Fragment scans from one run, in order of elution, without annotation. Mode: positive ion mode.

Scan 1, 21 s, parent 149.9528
• 67.9352 — 2.50
• 82.9469 — 2.79
• 93.0700 — 2.16
• 97.0075 — 3.93
• 99.0033 — 9.22
• 100.0243 — 5.66
• 105.0338 — 9.92
• 105.0699 — 3.11
• 105.9630 — 100.00
• 111.0234 — 5.73
• 118.0350 — 2.50
• 122.0192 — 29.98
• 125.0030 — 2.01
• 128.0191 — 13.48
• 131.0322 — 2.59
• 132.0034 — 6.99
• 146.0291 — 2.95

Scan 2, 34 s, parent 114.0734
• 55.9349 — 6.72
• 69.0701 — 4.04
• 72.9374 — 56.35
• 73.0470 — 27.12
• 90.9477 — 24.65
• 91.0574 — 100.00
• 92.0568 — 2.15
• 93.0367 — 3.39
• 108.9583 — 5.85
• 114.0736 — 3.82

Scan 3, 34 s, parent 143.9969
• 56.9653 — 4.14
• 59.9409 — 4.42
• 79.0181 — 3.45
• 84.9598 — 100.00
• 97.0075 — 3.37
• 99.0440 — 3.42
• 102.0913 — 11.82
• 102.9703 — 22.46
• 115.9540 — 3.70
• 116.9719 — 5.81
• 117.9697 — 3.59
• 117.9789 — 2.21
• 120.0235 — 9.81
• 120.9809 — 10.39
• 121.9662 — 3.14
• 122.0192 — 52.83
• 133.9647 — 2.65
• 143.9971 — 2.20

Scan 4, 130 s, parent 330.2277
• 81.0699 — 2.45
• 83.0855 — 2.26
• 95.0158 — 5.15
• 95.0854 — 2.93
• 97.0129 — 4.29
• 107.0854 — 2.08
• 153.0034 — 16.65
• 155.0188 — 18.71
• 158.1541 — 3.07
• 165.0484 — 2.14
• 171.0137 — 100.00
• 172.0140 — 7.89
• 221.1033 — 6.26
• 223.1178 — 8.14
• 239.1129 — 32.91
• 240.1149 — 3.64
• 255.7985 — 2.25
• 257.8542 — 2.07
• 307.2109 — 16.14

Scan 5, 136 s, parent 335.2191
• 70.0321 — 2.71
• 71.9453 — 2.57
• 94.9052 — 2.76
• 128.0354 — 3.05
• 165.0462 — 3.39
• 172.1116 — 4.35
• 267.0959 — 4.57
• 277.1783 — 3.84
• 317.2083 — 3.38
• 323.0758 — 2.86
• 335.2187 — 100.00

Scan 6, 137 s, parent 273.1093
• 57.0703 — 11.01
• 69.0704 — 5.24
• 76.8824 — 3.79
• 88.0753 — 4.06
• 95.0161 — 3.93
• 95.0855 — 4.43
• 106.0862 — 6.51
• 109.1011 — 3.40
• 166.8668 — 3.79
• 195.1375 — 9.99
• 199.1430 — 4.41
• 254.2467 — 6.89
• 255.1586 — 4.75
• 256.2618 — 5.28
• 273.1096 — 100.00

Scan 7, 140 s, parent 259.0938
• 57.0704 — 19.08
• 62.9820 — 10.56
• 71.0856 — 7.11
• 73.0284 — 8.84
• 73.9128 — 7.05
• 75.0516 — 7.16
• 81.0427 — 7.40
• 95.0854 — 11.96
• 133.9634 — 7.94
• 152.1111 — 8.44
• 157.1012 — 12.46
• 163.0316 — 11.12
• 165.0477 — 8.10
• 212.2368 — 17.44
• 259.0941 — 100.00

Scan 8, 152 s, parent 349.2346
• 57.0701 — 5.58
• 69.0702 — 3.87
• 99.0800 — 3.49
• 165.0479 — 7.06
• 229.1241 — 3.70
• 309.1830 — 4.78
• 349.2346 — 100.00

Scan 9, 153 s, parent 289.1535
• 57.0703 — 3.72
• 81.0697 — 2.08
• 85.0647 — 3.80
• 95.0854 — 3.11
• 102.0548 — 3.50
• 109.1008 — 2.98
• 137.0083 — 2.67
• 153.0032 — 16.42
• 155.0189 — 18.46
• 171.0137 — 100.00
• 172.0137 — 2.95
• 172.9929 — 2.17
• 212.2367 — 3.74
• 221.1023 — 2.17
• 223.1177 — 3.49
• 230.2475 — 4.68
• 233.0910 — 6.43
• 239.1129 — 13.29
• 270.2440 — 2.50
• 271.2043 — 3.74
• 289.1512 — 46.26

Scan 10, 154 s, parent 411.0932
• 51.0678 — 3.29
• 57.0702 — 3.54
• 63.0213 — 3.64
• 95.0853 — 3.89
• 203.1124 — 4.06
• 411.0930 — 100.00

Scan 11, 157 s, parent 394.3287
• 53.9865 — 0.91
• 55.0727 — 1.02
• 89.0596 — 1.93
• 106.9881 — 1.42
• 109.1026 — 1.30
• 394.3288 — 100.00

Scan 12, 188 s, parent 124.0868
• 74.2995 — 3.89
• 75.4822 — 3.56
• 83.0605 — 5.28
• 104.5666 — 3.67
• 112.3409 — 4.01
• 124.0868 — 100.00

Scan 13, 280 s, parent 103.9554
• 50.0697 — 6.04
• 58.0655 — 73.34
• 62.9294 — 100.00
• 74.0971 — 5.82

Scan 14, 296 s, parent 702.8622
• 60.0729 — 5.29
• 62.0286 — 5.93
• 90.9765 — 40.28
• 138.0739 — 7.73
• 158.9634 — 36.18
• 226.9509 — 100.00
• 344.8979 — 8.80
• 362.9277 — 11.16
• 467.1510 — 7.96
• 646.3612 — 8.39

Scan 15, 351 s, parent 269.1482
• 80.8947 — 4.90
• 90.9763 — 5.40
• 146.0691 — 7.48
• 166.9648 — 5.78
• 219.8716 — 5.70
• 228.1216 — 13.23
• 269.1481 — 100.00

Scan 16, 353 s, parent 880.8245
• 64.9777 — 42.43
• 91.8635 — 4.97
• 109.1295 — 5.01
• 200.9516 — 100.00
• 226.9507 — 8.99
• 291.8528 — 6.60
• 336.9276 — 32.10

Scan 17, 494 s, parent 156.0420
• 72.9372 — 33.79
• 74.0965 — 12.32
• 90.9476 — 8.20
• 113.9638 — 47.97
• 114.9639 — 6.84
• 115.9636 — 6.59
• 126.9551 — 8.92
• 130.0626 — 13.31
• 131.9741 — 18.96
• 156.0421 — 100.00

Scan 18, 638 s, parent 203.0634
• 111.9681 — 39.11
• 129.9788 — 21.98
• 152.9949 — 7.52
• 182.0912 — 5.11
• 203.0631 — 100.00

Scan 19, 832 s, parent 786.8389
• 64.9777 — 36.08
• 90.9765 — 11.33
• 174.9525 — 100.00
• 200.9518 — 60.50
• 242.9408 — 20.85
• 310.9273 — 46.07
• 378.9157 — 24.96
• 408.3846 — 6.92
• 446.9019 — 7.46
• 725.1780 — 8.09

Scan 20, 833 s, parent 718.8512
• 61.8856 — 5.58
• 62.8900 — 6.81
• 64.9777 — 48.41
• 90.9765 — 19.06
• 129.9733 — 6.31
• 137.9796 — 5.87
• 158.9637 — 10.00
• 174.9527 — 100.00
• 200.9524 — 51.07
• 242.9403 — 21.00
• 310.9268 — 46.53
• 378.9147 — 22.95

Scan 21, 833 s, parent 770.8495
• 90.9765 — 45.73
• 145.9277 — 3.26
• 150.8253 — 3.06
• 158.9638 — 68.16
• 226.9511 — 100.00
• 312.3458 — 3.24
• 362.9278 — 9.66
• 430.9187 — 5.88

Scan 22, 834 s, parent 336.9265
• 64.9777 — 100.00
• 90.9766 — 2.62
• 200.9519 — 15.82

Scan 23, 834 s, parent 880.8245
• 54.0396 — 4.95
• 64.9778 — 41.65
• 69.0103 — 5.29
• 90.9768 — 10.52
• 103.9030 — 5.85
• 158.9636 — 7.19
• 186.1507 — 6.19
• 200.9519 — 100.00
• 226.9518 — 8.12
• 261.2602 — 6.62
• 307.2006 — 6.45
• 336.9273 — 38.60
• 405.6554 — 7.53

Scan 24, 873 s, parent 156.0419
• 72.9373 — 68.36
• 73.9377 — 5.92
• 74.0966 — 2.70
• 74.9377 — 5.55
• 90.9476 — 24.48
• 108.9581 — 4.28
• 113.9636 — 100.00
• 114.9663 — 9.66
• 115.9640 — 22.72
• 130.0629 — 3.23
• 131.9741 — 42.87
• 132.9768 — 6.53
• 133.9741 — 6.11
• 156.0419 — 20.81

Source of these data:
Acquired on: Q Exactive
Study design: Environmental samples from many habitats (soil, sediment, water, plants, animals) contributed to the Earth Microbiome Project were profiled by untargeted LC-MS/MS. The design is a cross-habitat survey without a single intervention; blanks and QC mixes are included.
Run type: blank
Method: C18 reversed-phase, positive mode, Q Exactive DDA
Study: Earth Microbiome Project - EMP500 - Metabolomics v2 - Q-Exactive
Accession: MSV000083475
